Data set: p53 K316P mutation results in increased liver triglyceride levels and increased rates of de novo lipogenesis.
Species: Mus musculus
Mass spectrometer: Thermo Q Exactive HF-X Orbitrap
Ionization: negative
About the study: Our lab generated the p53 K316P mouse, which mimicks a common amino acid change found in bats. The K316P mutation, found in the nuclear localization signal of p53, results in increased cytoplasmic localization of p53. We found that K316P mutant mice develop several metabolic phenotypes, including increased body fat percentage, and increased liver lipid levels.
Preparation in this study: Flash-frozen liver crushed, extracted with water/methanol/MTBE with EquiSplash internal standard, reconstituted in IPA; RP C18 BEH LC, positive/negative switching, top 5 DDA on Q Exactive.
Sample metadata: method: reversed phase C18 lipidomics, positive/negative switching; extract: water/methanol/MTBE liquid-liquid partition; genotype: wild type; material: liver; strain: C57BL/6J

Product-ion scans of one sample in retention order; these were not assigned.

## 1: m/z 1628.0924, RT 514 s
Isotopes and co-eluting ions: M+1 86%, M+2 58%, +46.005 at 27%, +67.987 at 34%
{279.2330, 100}; {277.2176, 38}; {253.2175, 34}; {327.2333, 34}; {788.5176, 19}; {764.5236, 15}; {283.2415, 14}; {303.2336, 12}; {949.6124, 11}; {295.8436, 11}; {271.0206, 11}; {490.3018, 10}; {1031.8965, 10}; {117.1111, 9}; {139.3683, 9}; {115.4242, 9}; {113.0162, 8}

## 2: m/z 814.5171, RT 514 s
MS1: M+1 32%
{279.2326, 100}; {277.2184, 31}; {60.9961, 20}; {691.8352, 19}; {425.7614, 18}; {274.7961, 18}; {486.3876, 18}; {147.0671, 17}; {56.9290, 16}; {210.8296, 16}; {192.1729, 15}; {236.8677, 14}

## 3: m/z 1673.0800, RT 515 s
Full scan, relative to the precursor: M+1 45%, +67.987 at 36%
{279.2328, 100}; {566.8336, 52}; {1300.6355, 52}; {151.2432, 48}; {293.4221, 47}; {992.8888, 46}; {155.1038, 46}; {159.7403, 45}; {222.2590, 41}; {146.8186, 39}

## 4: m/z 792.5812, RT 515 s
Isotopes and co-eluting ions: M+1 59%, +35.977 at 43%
{792.5805, 100}; {60.9919, 55}; {328.0544, 36}; {63.9642, 32}; {58.9036, 26}

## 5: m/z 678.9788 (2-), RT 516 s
{166.9918, 100}; {60.9946, 30}; {314.9877, 18}; {602.5840, 12}; {168.7025, 12}; {72.0275, 12}; {158.1568, 12}; {153.9126, 11}; {80.9357, 11}; {258.3462, 11}; {340.0923, 11}; {53.2411, 11}; {72.7549, 10}; {645.1307, 10}; {81.7168, 10}; {105.3089, 10}; {63.9831, 9}; {522.7601, 9}; {66.8366, 9}

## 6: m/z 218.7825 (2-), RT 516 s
{178.9928, 100}; {198.9998, 97}; {198.9819, 87}; {170.9871, 66}; {61.0000, 62}; {132.9897, 41}; {154.9924, 39}; {196.8031, 24}; {76.3394, 21}; {177.0540, 20}; {97.2031, 19}; {153.6705, 19}; {126.7747, 18}

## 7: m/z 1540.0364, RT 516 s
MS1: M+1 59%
{303.2336, 100}; {302.1907, 59}; {277.2172, 52}; {710.8064, 29}; {253.3413, 15}

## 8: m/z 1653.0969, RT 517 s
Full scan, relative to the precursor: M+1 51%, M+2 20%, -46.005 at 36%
{253.2170, 100}; {327.2335, 78}; {609.3208, 23}; {176.4138, 22}; {634.3225, 20}

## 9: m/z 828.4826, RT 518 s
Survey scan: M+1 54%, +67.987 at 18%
{303.2330, 100}; {277.2176, 71}; {60.9926, 66}; {279.2302, 48}; {323.8322, 33}

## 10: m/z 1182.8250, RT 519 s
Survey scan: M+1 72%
{147.0814, 100}; {444.1575, 96}; {1104.0293, 80}; {204.0468, 73}

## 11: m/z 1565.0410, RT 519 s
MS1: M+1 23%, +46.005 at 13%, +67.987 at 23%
{303.2330, 100}; {277.2167, 65}; {278.2168, 27}; {304.2350, 26}; {146.6240, 21}; {303.0337, 20}; {115.7011, 18}; {136.5908, 18}; {119.1260, 17}

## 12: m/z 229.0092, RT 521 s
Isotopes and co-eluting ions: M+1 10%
{229.0091, 100}

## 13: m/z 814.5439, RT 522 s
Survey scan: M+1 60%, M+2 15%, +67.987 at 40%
{279.2330, 100}; {327.2321, 10}; {78.9577, 8}; {60.9963, 8}; {283.2419, 6}; {60.9931, 5}; {653.8329, 5}; {224.0670, 4}; {756.3306, 4}; {741.7568, 4}; {287.0953, 4}

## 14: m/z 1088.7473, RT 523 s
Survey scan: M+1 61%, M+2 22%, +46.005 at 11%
{197.1294, 100}; {186.1234, 77}; {893.6229, 63}; {155.0818, 48}; {144.1021, 42}; {99.0586, 39}; {493.8071, 38}; {101.0706, 37}; {508.3504, 36}; {809.1629, 36}; {587.1695, 33}; {146.9368, 30}

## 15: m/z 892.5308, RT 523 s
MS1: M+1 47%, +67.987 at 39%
{112.9844, 100}; {175.1690, 28}; {728.2444, 28}; {603.6049, 27}; {788.1472, 27}; {66.9300, 25}; {849.4083, 25}

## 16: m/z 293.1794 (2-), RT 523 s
{293.1792, 100}; {96.9590, 53}; {193.1589, 6}; {229.0284, 5}; {272.9959, 4}; {252.9886, 3}; {217.3278, 3}; {217.3030, 3}; {92.9944, 2}; {242.9860, 2}; {244.9842, 2}; {136.0882, 2}; {60.7015, 2}; {249.1870, 2}

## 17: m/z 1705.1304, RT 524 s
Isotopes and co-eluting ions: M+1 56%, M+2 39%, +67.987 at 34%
{279.2328, 100}; {327.2331, 39}; {814.5400, 18}; {283.2441, 17}; {280.2368, 16}; {168.0429, 10}; {504.3087, 9}; {815.5479, 9}; {201.7906, 8}; {556.2684, 7}; {661.7563, 7}; {267.7361, 6}

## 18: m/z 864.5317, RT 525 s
{214.9225, 100}; {60.9600, 32}; {214.9479, 22}; {213.0141, 17}; {60.9567, 15}; {829.5251, 15}; {113.0552, 14}; {82.9990, 14}

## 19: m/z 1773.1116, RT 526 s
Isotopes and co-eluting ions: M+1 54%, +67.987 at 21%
{217.9758, 100}; {1664.4694, 46}; {297.7320, 38}; {1338.0195, 37}; {884.1998, 37}; {126.5532, 36}; {313.7211, 36}; {684.6689, 35}; {244.7722, 30}; {289.1616, 30}

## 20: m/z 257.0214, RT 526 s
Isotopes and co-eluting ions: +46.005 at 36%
{213.0138, 100}; {257.0244, 81}; {216.9893, 24}; {217.9644, 22}; {236.9959, 14}; {228.9893, 13}; {92.9946, 8}; {210.9511, 7}; {217.0101, 7}; {182.9563, 6}; {62.9361, 5}; {58.0191, 5}

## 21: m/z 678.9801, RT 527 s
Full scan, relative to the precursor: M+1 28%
{166.9918, 100}; {60.9956, 25}; {67.9527, 14}; {232.9863, 13}; {486.5954, 12}; {468.5740, 11}; {321.9040, 10}; {265.0146, 9}

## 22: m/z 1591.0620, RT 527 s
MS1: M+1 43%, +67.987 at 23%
{253.2160, 100}; {303.2337, 58}; {327.2340, 55}; {218.8678, 38}; {218.8460, 30}; {283.2433, 23}; {328.2361, 19}; {254.2218, 19}; {678.9602, 17}; {237.0514, 17}; {412.7351, 15}; {208.7558, 13}

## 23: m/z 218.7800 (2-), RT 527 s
{178.9922, 100}; {198.9999, 98}; {198.9820, 81}; {170.9870, 55}; {190.9918, 42}; {61.0025, 39}; {132.9901, 23}; {154.9920, 23}; {104.9943, 22}; {179.0091, 21}; {140.3314, 20}; {226.7050, 20}; {178.9772, 19}; {61.3725, 18}; {186.5306, 16}; {55.9668, 16}

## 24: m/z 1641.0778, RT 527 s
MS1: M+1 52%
{303.2339, 100}; {327.2321, 26}; {302.2453, 17}; {712.7483, 16}; {304.2350, 14}; {259.2425, 13}; {1549.1613, 13}; {283.2438, 13}; {669.6317, 12}; {140.0108, 11}

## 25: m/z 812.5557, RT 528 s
{279.2339, 100}; {265.2170, 37}; {304.2361, 23}; {61.0001, 22}; {708.0928, 15}; {303.2319, 15}; {305.2386, 14}; {188.1276, 13}; {645.8215, 13}; {96.9026, 13}; {209.2107, 12}; {103.9719, 12}; {69.0135, 12}; {61.9935, 10}

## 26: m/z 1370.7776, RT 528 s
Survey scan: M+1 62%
{306.0843, 100}; {708.1367, 86}; {424.0372, 52}; {254.8124, 50}; {113.0138, 48}

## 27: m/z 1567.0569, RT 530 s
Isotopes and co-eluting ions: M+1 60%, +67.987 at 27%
{279.2328, 100}; {277.2178, 39}; {280.2372, 22}; {736.4890, 8}; {140.0115, 7}; {758.9633, 4}; {876.4553, 3}; {698.7158, 3}; {133.3522, 3}; {249.7645, 3}; {136.9308, 3}; {203.6917, 3}; {296.7253, 3}

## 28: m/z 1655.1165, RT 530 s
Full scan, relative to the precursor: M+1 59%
{303.2330, 100}; {279.2332, 97}; {253.2161, 66}; {302.1915, 45}; {327.2295, 32}; {544.2802, 32}; {1341.3419, 29}; {173.3687, 26}; {287.8458, 25}; {230.8174, 24}

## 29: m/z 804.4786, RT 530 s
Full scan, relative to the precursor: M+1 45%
{279.2325, 100}; {60.9930, 35}; {277.2164, 23}; {117.1057, 17}; {246.9407, 17}

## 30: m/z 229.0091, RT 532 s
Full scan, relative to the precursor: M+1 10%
{229.0090, 100}

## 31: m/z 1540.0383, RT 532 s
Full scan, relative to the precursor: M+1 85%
{253.2172, 100}; {327.2331, 56}; {283.2417, 28}; {450.2610, 12}; {760.4936, 11}; {279.2326, 10}; {140.0109, 9}; {253.2468, 8}; {229.1944, 6}; {196.0376, 6}; {303.0088, 5}; {197.3184, 5}; {758.4059, 5}; {1073.8535, 5}; {170.0775, 5}; {276.6116, 5}

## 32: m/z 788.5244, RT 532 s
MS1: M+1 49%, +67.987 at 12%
{255.2321, 100}; {281.2267, 31}; {253.2170, 29}; {78.9577, 23}; {224.0697, 22}; {60.9913, 20}; {168.0420, 19}; {757.8832, 15}; {402.6831, 13}; {199.7691, 13}

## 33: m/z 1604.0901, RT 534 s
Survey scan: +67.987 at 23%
{303.2331, 100}; {253.2175, 82}; {302.1919, 46}; {764.5192, 26}; {712.4340, 21}; {601.5728, 11}; {197.9770, 9}

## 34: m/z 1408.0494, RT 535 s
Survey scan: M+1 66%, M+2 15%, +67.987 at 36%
{303.2330, 100}; {627.5004, 90}; {253.2172, 81}; {628.4991, 79}; {304.2372, 31}; {726.7280, 18}; {792.2847, 18}; {136.8337, 17}; {275.7937, 16}; {417.1922, 16}; {201.0788, 14}

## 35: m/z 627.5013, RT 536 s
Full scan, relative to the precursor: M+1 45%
{627.5011, 100}; {60.9976, 10}; {149.0902, 6}; {414.3993, 6}; {403.3907, 6}; {90.8814, 5}

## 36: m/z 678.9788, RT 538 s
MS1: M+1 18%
{166.9917, 100}; {214.9185, 47}; {214.9454, 31}; {314.9875, 19}; {60.9608, 17}; {302.2370, 12}; {678.9801, 11}; {629.7362, 10}; {204.1924, 9}; {480.7224, 9}; {188.9676, 9}; {161.9904, 8}; {60.9578, 8}; {407.3146, 8}

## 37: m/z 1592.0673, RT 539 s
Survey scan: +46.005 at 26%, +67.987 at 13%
{279.2328, 100}; {327.2322, 57}; {283.2439, 27}; {786.5101, 19}; {476.2784, 9}; {196.0390, 9}; {1077.1958, 7}; {711.9969, 7}; {175.3012, 6}; {974.1786, 6}; {623.2368, 5}; {281.7832, 5}; {185.0405, 5}; {357.9217, 5}; {420.5056, 5}

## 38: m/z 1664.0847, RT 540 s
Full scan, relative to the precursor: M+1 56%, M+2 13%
{255.2328, 100}; {857.5217, 62}; {241.0115, 53}; {303.2328, 48}; {858.5245, 45}; {152.9951, 27}; {256.2367, 22}; {391.2249, 17}; {553.2802, 16}; {223.0014, 14}; {304.2362, 8}; {297.0380, 6}; {713.2073, 6}; {571.2921, 4}; {259.0233, 4}; {248.6720, 4}; {312.0508, 4}

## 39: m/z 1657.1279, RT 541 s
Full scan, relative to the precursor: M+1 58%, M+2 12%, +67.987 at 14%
{303.2328, 100}; {279.2330, 87}; {790.5420, 23}; {304.2356, 21}; {280.2370, 16}; {791.5379, 15}; {259.2428, 9}; {504.3102, 7}; {168.0423, 6}; {712.7089, 6}; {279.1996, 5}; {224.0708, 5}; {569.7618, 4}; {260.2471, 4}; {196.1791, 4}; {247.5304, 3}; {163.3438, 3}; {120.4789, 3}; {341.9709, 3}

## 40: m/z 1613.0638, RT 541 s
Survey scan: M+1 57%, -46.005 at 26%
{255.2327, 100}; {152.9949, 40}; {857.5140, 23}; {391.2266, 22}; {241.0121, 13}; {256.2371, 12}; {303.2342, 11}; {720.4650, 8}; {719.4661, 8}; {327.2339, 8}; {409.2368, 7}; {712.7242, 7}; {948.9465, 4}; {223.0011, 4}; {553.2758, 4}; {283.2422, 4}; {541.5195, 4}; {901.6373, 4}; {392.2306, 3}; {374.5818, 3}; {374.4947, 3}; {264.9183, 3}; {138.2324, 3}
